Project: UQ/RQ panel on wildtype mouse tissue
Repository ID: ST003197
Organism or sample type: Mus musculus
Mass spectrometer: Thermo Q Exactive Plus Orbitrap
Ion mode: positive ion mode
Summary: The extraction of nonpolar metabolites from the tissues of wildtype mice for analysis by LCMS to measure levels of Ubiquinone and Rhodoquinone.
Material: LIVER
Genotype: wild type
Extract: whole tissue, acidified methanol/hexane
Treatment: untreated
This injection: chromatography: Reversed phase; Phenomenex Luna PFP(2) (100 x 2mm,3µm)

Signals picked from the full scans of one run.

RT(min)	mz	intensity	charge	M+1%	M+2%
6.45	614.490	1.7e4	-	-	-
6.45	808.582	1.6e4	-	-	-
6.46	601.518	2.0e4	-	-	-
6.47	713.434	1.7e4	-	-	-
6.49	738.504	2.0e4	-	-	-
6.50	972.746	2.9e4	-	-	-
6.50	813.606	2.4e4	-	-	-
6.50	769.550	2.0e4	-	-	-
6.50	755.567	1.6e4	-	-	-
6.50	810.555	1.6e4	-	-	-
6.51	670.627	2.9e4	-	-	-
6.51	781.557	2.4e4	-	-	-
6.52	716.551	1.5e4	-	-	-
6.53	687.450	2.0e4	-	-	-
6.53	605.408	1.6e4	-	-	-
6.53	809.587	1.6e4	-	-	-
6.54	930.770	3.5e4	-	-	-
6.54	839.669	2.9e4	1	57	-
6.54	955.777	2.7e4	1	70	-
6.54	859.684	1.8e4	-	-	-
6.54	732.551	1.8e4	-	-	-
6.54	764.528	1.7e4	-	-	-
6.54	744.567	1.7e4	-	-	-
6.54	861.633	1.6e4	-	-	-
6.54	967.715	1.5e4	-	-	-
6.55	886.704	3.4e4	-	-	-
6.55	837.599	1.9e4	-	-	-
6.56	925.793	2.8e4	1	54	-
6.56	810.561	1.7e4	-	-	-
6.56	793.587	1.6e4	-	-	-
6.57	636.590	2.7e4	-	-	-
6.57	621.432	2.4e4	1	35	-
6.57	767.531	1.5e4	-	-	-
6.59	765.531	1.8e4	-	-	-
6.59	781.550	1.7e4	-	-	-
6.59	614.482	1.7e4	-	-	-
6.59	840.679	1.6e4	-	-	-
6.60	811.578	2.2e4	-	-	-
6.60	835.599	1.7e4	-	-	-
6.61	665.631	2.0e4	-	-	-
6.62	640.603	3.4e4	-	-	-
6.62	783.570	2.2e4	-	-	-
6.62	618.626	1.9e4	-	-	-
6.62	672.520	1.8e4	-	-	-
6.62	888.763	1.6e4	-	-	-
6.63	950.821	2.0e4	-	-	-
6.64	904.758	3.3e4	-	-	-
6.64	669.434	3.2e4	-	-	-
6.64	813.605	2.4e4	-	-	-
6.64	757.579	1.8e4	-	-	-
6.64	961.700	1.8e4	-	-	-
6.64	793.577	1.5e4	-	-	-
6.64	901.685	1.5e4	-	-	-
6.64	648.470	1.5e4	-	-	-
6.65	949.689	2.5e4	-	-	-
6.65	624.599	2.3e4	1	33	-
6.66	843.717	1.8e4	1	49	-
6.66	825.580	1.5e4	-	-	-
6.68	782.575	2.2e4	-	-	-
6.68	809.578	2.1e4	1	79	-
6.68	801.598	2.0e4	-	-	-
6.69	649.452	2.2e4	-	-	-
6.69	648.478	1.7e4	-	-	-
6.69	840.688	1.6e4	-	-	-
6.69	687.441	1.6e4	-	-	-
6.70	682.635	3.8e4	1	54	-
6.70	837.588	1.8e4	-	-	-
6.70	903.668	1.8e4	-	-	-
6.70	770.585	1.6e4	-	-	-
6.70	953.709	1.6e4	-	-	-
6.72	886.695	3.6e4	-	-	-
6.72	925.689	3.5e4	-	-	-
6.72	839.672	2.5e4	-	-	-
6.72	732.546	1.6e4	-	-	-
6.72	723.510	1.6e4	-	-	-
6.73	856.658	2.0e4	-	-	-
6.73	769.565	1.9e4	-	-	-
6.75	997.765	1.6e4	1	95	-
6.75	765.524	1.6e4	-	-	-
6.76	652.631	2.8e4	1	39	-
6.76	672.537	1.7e4	-	-	-
6.77	813.614	2.5e4	-	-	-
6.77	657.506	2.5e4	-	-	-
6.77	675.503	1.8e4	-	-	-
6.77	888.747	1.7e4	-	-	-
6.77	605.418	1.7e4	-	-	-
6.77	825.591	1.6e4	-	-	-
6.78	810.548	1.7e4	-	-	-
6.79	941.719	3.8e4	-	-	-
6.79	781.559	1.7e4	-	-	-
6.80	955.748	1.7e4	-	-	-
6.80	842.700	1.5e4	-	-	-
6.80	674.505	1.5e4	-	-	-
6.81	778.690	3.0e4	1	52	-
6.81	785.574	3.0e4	-	-	-
6.81	835.589	2.2e4	-	-	-
6.81	944.711	1.9e4	-	-	-
6.81	648.631	1.9e4	-	-	-
6.81	801.586	1.9e4	-	-	-
6.82	925.704	3.6e4	-	-	-
6.85	945.723	2.7e4	-	-	-
6.85	677.464	2.5e4	-	-	-
6.85	855.624	2.4e4	-	-	-
6.85	951.679	2.4e4	-	-	-
6.85	787.587	1.9e4	-	-	-
6.85	952.724	1.9e4	-	-	-
6.85	605.423	1.6e4	-	-	-
6.85	842.685	1.6e4	-	-	-
6.86	901.827	3.8e4	-	-	-
6.86	760.577	1.8e4	-	-	-
6.86	660.498	1.5e4	-	-	-
6.86	851.594	1.5e4	-	-	-
6.87	963.712	2.7e4	1	71	-
6.87	902.805	1.7e4	-	-	-
6.88	785.585	3.1e4	-	-	-
6.88	783.563	2.0e4	-	-	-
6.88	809.582	1.7e4	-	-	-
6.89	602.521	1.9e4	-	-	-
6.89	927.248	1.7e4	1	70	-
6.90	964.707	2.3e4	-	-	-
6.90	614.489	1.7e4	-	-	-
6.90	767.541	1.6e4	-	-	-
6.91	716.553	1.9e4	-	-	-
6.92	649.443	2.7e4	-	-	-
6.92	652.446	2.6e4	-	-	-
6.92	926.695	2.5e4	-	-	-
6.92	965.715	2.3e4	-	-	-
6.92	827.599	1.8e4	-	-	-
6.92	650.436	1.8e4	-	-	-
6.92	755.562	1.5e4	-	-	-
6.93	848.779	3.8e4	1	48	-
6.93	900.793	3.2e4	-	-	-
6.93	677.471	2.6e4	-	-	-
6.93	950.684	2.0e4	-	-	-
6.93	859.682	1.7e4	-	-	-
6.93	800.588	1.6e4	-	-	-
6.94	672.517	1.6e4	-	-	-
6.95	951.698	3.1e4	-	-	-
6.95	801.593	2.9e4	1	47	-
6.95	757.581	2.3e4	-	-	-
6.95	675.500	2.0e4	-	-	-
6.95	837.596	2.0e4	-	-	-
6.95	674.499	1.7e4	-	-	-
6.96	669.421	3.7e4	-	-	-
6.96	929.671	3.6e4	1	51	-
6.96	813.602	3.4e4	-	-	-
6.96	645.448	3.3e4	-	-	-
6.96	890.663	3.2e4	-	-	-
6.96	863.652	3.2e4	1	61	-
6.96	799.574	3.1e4	-	-	-
6.96	811.578	3.0e4	-	-	-
6.96	657.511	2.9e4	-	-	-
6.96	953.719	2.8e4	1	62	69
6.96	621.437	2.7e4	-	-	-
6.96	872.742	2.7e4	-	-	-
6.96	653.465	2.3e4	1	37	-
6.96	942.709	2.2e4	-	-	-
6.96	837.240	2.2e4	-	-	-
6.96	856.645	2.2e4	-	-	-
6.96	944.720	2.2e4	-	-	-
6.96	786.594	2.1e4	-	-	-
6.96	713.435	2.1e4	1	38	-
6.96	781.555	2.0e4	-	-	-
6.96	973.748	1.9e4	-	-	-
6.96	810.565	1.9e4	-	-	-
6.96	604.610	1.8e4	1	37	-
6.96	731.551	1.7e4	-	-	-
6.96	675.511	1.7e4	-	-	-
6.96	971.737	1.5e4	-	-	-
6.96	969.720	1.5e4	1	90	-
6.97	842.701	1.9e4	-	-	-
6.98	874.260	2.0e4	1	72	85
6.99	931.697	3.8e4	-	-	-
6.99	843.705	2.8e4	-	-	-
6.99	953.703	2.1e4	-	-	-
6.99	769.589	1.9e4	-	-	-
6.99	661.437	1.7e4	-	-	-
7.00	730.562	1.6e4	-	-	-
7.02	722.505	3.7e4	1	53	-
7.02	949.707	3.2e4	1	60	-
7.02	780.550	2.5e4	-	-	-
7.02	973.762	2.2e4	1	76	-
7.02	788.604	2.1e4	-	-	-
7.02	813.615	1.9e4	-	-	-
7.02	900.796	1.8e4	-	-	-
7.02	732.552	1.7e4	-	-	-
7.02	761.575	1.6e4	-	-	-
7.02	710.513	1.6e4	-	-	-
7.02	776.577	1.5e4	-	-	-
7.03	941.719	3.5e4	-	-	-
7.03	932.697	2.5e4	-	-	-
7.03	879.629	2.1e4	-	-	-
7.03	774.580	1.8e4	-	-	-
7.03	693.473	1.6e4	-	-	-
7.03	823.599	1.5e4	-	-	-
7.04	783.566	2.0e4	-	-	-
7.04	835.586	1.8e4	-	-	-
7.04	716.558	1.5e4	-	-	-
7.06	775.580	1.8e4	-	-	-
7.06	861.636	1.5e4	-	-	-
7.07	737.547	2.4e4	-	-	-
7.07	825.596	2.1e4	-	-	-
7.07	614.490	1.8e4	-	-	-
7.07	755.560	1.7e4	-	-	-
7.07	827.588	1.7e4	-	-	-
7.07	746.552	1.6e4	-	-	-
7.07	750.522	1.5e4	-	-	-
7.08	927.682	3.0e4	-	-	-
7.08	621.442	2.8e4	-	-	-
7.08	639.412	2.0e4	-	-	-
7.08	605.415	1.8e4	-	-	-
7.09	601.519	2.1e4	-	-	-
7.09	688.530	2.0e4	-	-	-
7.13	906.686	3.2e4	-	-	-
7.13	899.724	3.0e4	-	-	-
7.13	872.761	2.6e4	-	-	-
7.13	961.704	1.5e4	1	58	-
7.14	785.578	3.3e4	1	54	-
7.15	799.578	2.5e4	1	45	-
7.15	649.454	2.4e4	-	-	-
7.15	801.596	2.4e4	-	-	-
7.15	926.704	2.4e4	-	-	-
7.15	783.581	2.4e4	-	-	-
7.15	840.668	2.2e4	-	-	-
7.15	879.754	2.2e4	-	-	-
7.15	825.578	2.2e4	-	-	-
7.15	842.690	1.9e4	-	-	-
7.15	973.746	1.8e4	-	-	-
7.15	928.693	1.8e4	-	-	-
7.15	803.595	1.7e4	-	-	-
7.15	815.624	1.7e4	-	-	-
7.15	877.752	1.6e4	-	-	-
7.15	969.735	1.6e4	-	-	-
7.15	888.682	1.5e4	-	-	-
7.16	963.712	1.6e4	-	-	-
7.17	672.538	1.9e4	-	-	-
7.17	769.573	1.7e4	-	-	-
7.17	829.600	1.7e4	-	-	-
7.17	781.559	1.5e4	-	-	-
7.19	626.668	3.2e4	1	44	-
7.20	916.687	3.2e4	-	-	-
7.20	945.731	2.8e4	1	68	-
7.20	673.490	2.6e4	-	-	-
7.20	837.611	2.4e4	-	-	-
7.20	843.707	1.9e4	-	-	-
7.20	793.572	1.7e4	-	-	-
7.20	904.675	1.7e4	-	-	-
7.21	949.694	3.7e4	-	-	-
7.21	927.697	3.6e4	1	65	-
7.21	879.648	3.4e4	-	-	-
7.21	629.477	3.4e4	-	-	-
7.21	903.640	2.9e4	-	-	-
7.21	890.656	2.8e4	-	-	-
7.21	953.710	2.4e4	-	-	-
7.21	619.437	2.4e4	-	-	-
7.21	787.588	2.4e4	-	-	-
7.21	864.647	2.2e4	-	-	-
7.21	856.654	2.2e4	-	-	-
7.21	948.729	2.1e4	-	-	-
7.21	835.594	1.9e4	-	-	-
7.21	853.614	1.9e4	-	-	-
7.21	843.718	1.8e4	-	-	-
7.21	723.506	1.7e4	-	-	-
7.23	659.529	1.9e4	-	-	-
7.25	645.457	2.6e4	-	-	-
7.25	811.568	2.4e4	-	-	-
7.25	809.585	2.2e4	-	-	-
7.25	797.569	2.0e4	1	60	-
7.25	643.436	1.5e4	-	-	-
7.27	840.679	1.7e4	-	-	-
7.27	751.525	1.7e4	-	-	-
7.27	961.716	1.6e4	-	-	-
7.27	768.551	1.5e4	-	-	-
7.28	945.715	2.2e4	-	-	-
7.28	842.700	2.0e4	-	-	-
7.29	941.715	3.9e4	1	50	77
7.29	899.728	2.7e4	-	-	-
7.29	863.645	2.6e4	-	-	-
7.29	787.593	2.4e4	-	-	-
7.29	649.449	2.2e4	-	-	-
7.29	648.476	2.0e4	-	-	-
7.29	969.721	1.8e4	1	71	-
7.29	781.556	1.6e4	-	-	-
7.30	799.571	2.4e4	-	-	-
7.30	809.572	2.2e4	-	-	-
7.30	775.575	2.0e4	-	-	-
7.30	928.697	1.8e4	-	-	-
7.30	646.759	1.8e4	-	-	-
7.30	952.709	1.7e4	-	-	-
7.30	853.592	1.5e4	-	-	-
7.30	767.537	1.5e4	-	-	-
7.31	916.690	3.5e4	-	-	-
7.31	839.664	3.2e4	-	-	-
7.31	855.637	3.2e4	-	-	-
7.31	811.581	2.9e4	-	-	-
7.31	926.694	2.5e4	-	-	-
7.31	903.667	2.3e4	-	-	-
7.31	880.652	2.2e4	-	-	-
7.31	858.673	2.1e4	-	-	-
7.31	731.547	1.7e4	-	-	-
7.35	755.566	1.7e4	-	-	-
7.36	786.585	1.7e4	-	-	-
7.36	675.500	1.6e4	1	47	-
7.36	859.683	1.6e4	-	-	-
7.37	927.706	2.5e4	-	-	-
7.39	839.670	2.3e4	-	-	-
7.40	863.649	2.4e4	-	-	-
7.40	752.509	2.0e4	-	-	-
7.40	842.697	1.8e4	-	-	-
7.40	760.588	1.7e4	-	-	-
7.40	746.556	1.5e4	-	-	-
7.41	926.745	2.4e4	-	-	-
7.42	808.584	1.5e4	-	-	-
7.43	975.764	1.8e4	1	68	-
7.44	787.584	2.2e4	-	-	-
7.44	856.649	1.5e4	-	-	-
7.45	879.627	3.2e4	1	66	-
7.45	679.477	3.1e4	-	-	-
7.45	677.474	2.6e4	-	-	-
7.45	942.768	2.2e4	-	-	-
7.45	605.415	1.8e4	-	-	-
7.45	672.534	1.8e4	-	-	-
7.46	951.723	2.5e4	-	-	-
7.46	811.564	2.4e4	-	-	-
7.46	639.410	2.0e4	-	-	-
7.46	837.590	1.7e4	-	-	-
7.48	941.733	3.8e4	-	-	-
7.48	967.723	2.3e4	-	-	-
7.48	810.557	1.8e4	-	-	-
7.48	819.603	1.6e4	-	-	-
7.48	674.497	1.5e4	-	-	-
7.49	949.744	3.8e4	-	-	-
7.49	863.661	2.7e4	1	51	-
7.49	928.739	2.4e4	-	-	-
7.49	903.666	2.4e4	-	-	-
7.49	965.717	2.1e4	-	-	-
7.49	797.552	2.1e4	-	-	-
7.49	966.735	1.9e4	-	-	-
7.49	795.603	1.6e4	-	-	-
7.49	781.576	1.5e4	-	-	-
7.50	653.454	2.9e4	1	38	-
7.50	927.708	2.7e4	-	-	-
7.50	675.501	1.7e4	-	-	-
7.50	929.265	1.7e4	1	72	-
7.52	651.453	3.8e4	-	-	-
7.52	879.653	3.1e4	-	-	-
7.53	888.765	2.2e4	-	-	-
7.53	926.730	2.1e4	-	-	-
7.53	827.601	1.8e4	-	-	-
7.53	635.455	1.8e4	-	-	-
7.53	901.735	1.7e4	-	-	-
7.53	878.805	1.7e4	-	-	-
7.55	793.580	1.5e4	-	-	-
7.56	880.660	2.0e4	-	-	-
7.56	781.556	1.5e4	-	-	-
7.57	642.513	1.8e4	-	-	-
7.59	856.746	1.8e4	-	-	-
7.59	861.633	1.6e4	-	-	-
7.60	640.593	2.4e4	-	-	-
7.60	737.546	2.1e4	-	-	-
7.60	850.805	1.8e4	-	-	-
7.60	947.679	1.6e4	-	-	-
7.61	925.711	3.9e4	-	-	-
7.61	768.544	1.5e4	-	-	-
7.62	677.482	2.2e4	-	-	-
7.62	757.580	1.8e4	-	-	-
7.63	941.719	3.4e4	1	52	-
7.63	916.690	3.0e4	-	-	-
7.63	890.661	2.9e4	-	-	-
7.63	882.674	2.8e4	-	-	-
7.63	645.446	2.7e4	-	-	-
7.63	673.487	2.6e4	-	-	-
7.63	947.689	2.4e4	-	-	-
7.63	787.592	2.4e4	1	70	-
7.63	641.355	2.3e4	-	-	-
7.63	953.720	2.2e4	-	-	-
7.63	837.588	2.2e4	-	-	-
7.63	840.672	2.1e4	-	-	-
7.63	853.626	2.0e4	-	-	-
7.63	843.721	1.9e4	-	-	-
7.63	835.578	1.9e4	-	-	-
7.63	809.584	1.8e4	-	-	-
7.63	795.596	1.8e4	-	-	-
7.63	667.456	1.7e4	1	48	-
7.63	930.681	1.7e4	-	-	-
7.63	833.588	1.7e4	-	-	-
7.63	713.434	1.6e4	-	-	-
7.63	793.572	1.6e4	1	62	-
7.63	969.718	1.5e4	-	-	-
7.64	669.430	2.9e4	-	-	-
7.64	811.571	2.3e4	-	-	-
7.64	858.661	1.9e4	-	-	-
7.67	943.708	2.5e4	-	-	-
7.67	967.710	1.6e4	-	-	-
7.68	927.713	2.6e4	1	54	-
7.68	732.552	1.8e4	-	-	-
7.68	773.561	1.8e4	-	-	-
7.69	785.585	2.8e4	-	-	-
7.69	926.692	2.4e4	-	-	-
7.69	950.689	1.7e4	-	-	-
